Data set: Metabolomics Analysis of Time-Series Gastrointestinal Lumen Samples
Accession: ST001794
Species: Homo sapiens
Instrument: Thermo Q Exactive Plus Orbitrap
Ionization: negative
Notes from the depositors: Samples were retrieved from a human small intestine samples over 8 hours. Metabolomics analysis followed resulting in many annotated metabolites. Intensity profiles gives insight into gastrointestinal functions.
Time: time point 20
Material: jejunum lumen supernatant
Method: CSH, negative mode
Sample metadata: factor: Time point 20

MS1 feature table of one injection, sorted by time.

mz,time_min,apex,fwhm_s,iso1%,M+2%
507.3729,6.30,1.6e5,5,-,-
316.1030,6.30,1.6e5,9,-,-
230.0478,6.30,1.5e5,5,-,-
409.4037,6.30,1.2e5,3,-,-
409.2434,6.30,1.1e5,5,-,-
394.2616,6.31,2.4e5,4,-,-
882.5434,6.31,2.0e5,4,-,-
220.0190,6.31,1.9e5,4,-,-
284.2668,6.31,1.8e5,4,-,-
156.9419,6.31,1.7e5,27,-,-
235.9721,6.31,6.4e4,14,-,-
800.5407,6.32,5.9e5,5,57,-
368.2458,6.32,4.7e5,7,-,-
311.1677,6.32,3.0e5,7,-,-
173.9561,6.32,2.9e5,27,-,-
469.2643,6.32,2.7e5,7,-,-
449.3109,6.32,2.4e5,7,-,-
325.1833,6.32,2.4e5,9,-,-
483.3265,6.32,2.2e5,6,-,-
868.5295,6.32,1.0e5,3,-,-
179.6347,6.32,6.6e4,4,-,-
481.3289,6.33,4.7e5,8,-,-
508.3478,6.33,1.8e5,5,-,-
439.2822,6.33,1.7e5,5,-,-
344.1343,6.33,1.4e5,6,-,-
264.0156,6.33,1.1e5,8,-,-
383.1734,6.33,6.4e4,7,-,-
139.0054,6.33,5.0e5,9,-,-
445.2200,6.33,3.9e5,6,14,46
262.0201,6.33,2.3e5,18,-,-
297.1519,6.33,1.7e5,3,-,-
577.4128,6.33,1.7e5,3,-,-
233.9230,6.33,1.6e5,18,-,-
287.9933,6.33,1.4e5,4,-,-
334.1057,6.33,1.3e5,3,-,-
142.0395,6.33,6.9e4,9,-,-
268.9003,6.33,6.2e4,19,-,-
212.9263,6.34,3.0e5,4,-,-
211.2261,6.34,2.6e5,3,-,-
115.9191,6.34,1.5e5,4,-,-
445.3526,6.34,1.2e5,9,-,-
126.0908,6.35,1.0e5,9,-,-
391.3024,6.35,6.8e4,4,-,-
470.2665,6.35,1.1e5,7,-,-
215.0809,6.35,8.6e4,8,-,-
628.5464,6.36,1.8e5,2,32,-
440.9962,6.36,6.3e4,4,-,-
197.0474,6.37,1.7e5,22,-,-
545.5376,6.37,2.4e5,4,-,-
600.5112,6.37,1.8e5,3,-,-
135.0343,6.38,2.4e5,11,-,-
642.5317,6.38,1.6e5,3,-,-
240.9446,6.39,1.3e5,2,-,-
140.9845,6.39,7.6e4,7,-,-
211.0661,6.40,1.0e5,3,-,-
212.0508,6.41,2.6e5,11,-,-
269.0876,6.43,1.0e5,3,-,-
214.0648,6.44,1.5e5,2,-,-
382.9141,6.44,1.1e5,10,-,-
213.1329,6.45,1.5e5,4,-,-
414.8858,6.45,1.2e5,3,-,-
279.2319,6.45,9.6e4,11,-,-
116.0238,6.45,6.2e4,14,-,-
212.0382,6.46,7.3e4,7,-,-
396.9294,6.48,1.6e5,17,-,-
212.1041,6.48,1.6e5,4,-,-
393.2943,6.49,1.5e5,4,-,-
409.2434,6.49,1.0e5,4,-,-
140.9847,6.49,9.4e4,3,-,-
426.9322,6.50,1.4e5,2,-,-
434.3372,6.50,1.0e5,2,-,-
215.0812,6.50,9.0e4,7,-,-
387.0251,6.51,1.9e5,10,-,-
146.9644,6.52,1.2e5,2,-,-
142.0395,6.52,6.3e4,10,-,-
214.0645,6.53,1.3e5,2,-,-
391.3024,6.53,6.9e4,8,-,-
212.0515,6.54,2.7e5,8,-,-
135.0343,6.54,2.1e5,2,-,-
455.0123,6.55,6.2e4,18,-,-
214.0648,6.58,1.5e5,4,-,-
212.1036,6.58,1.5e5,3,-,-
137.0260,6.60,1.4e5,3,-,-
626.5456,6.60,1.4e5,4,-,-
474.8521,6.60,6.2e4,8,-,-
599.5273,6.60,3.1e5,4,37,35
211.2262,6.60,2.3e5,4,-,-
565.4379,6.61,9.9e4,3,-,-
344.9292,6.61,1.6e5,11,-,-
242.9846,6.61,1.1e5,2,-,-
623.5715,6.62,2.0e5,4,-,-
530.4645,6.63,3.3e5,4,18,-
213.0204,6.63,1.6e5,25,-,-
215.0811,6.63,1.0e5,3,-,-
212.0449,6.64,1.1e5,2,-,-
212.0993,6.65,1.4e5,6,-,-
212.0959,6.66,2.1e5,4,-,-
240.9445,6.66,1.2e5,3,-,-
129.0905,6.66,1.0e5,7,-,-
135.0343,6.68,2.4e5,10,-,-
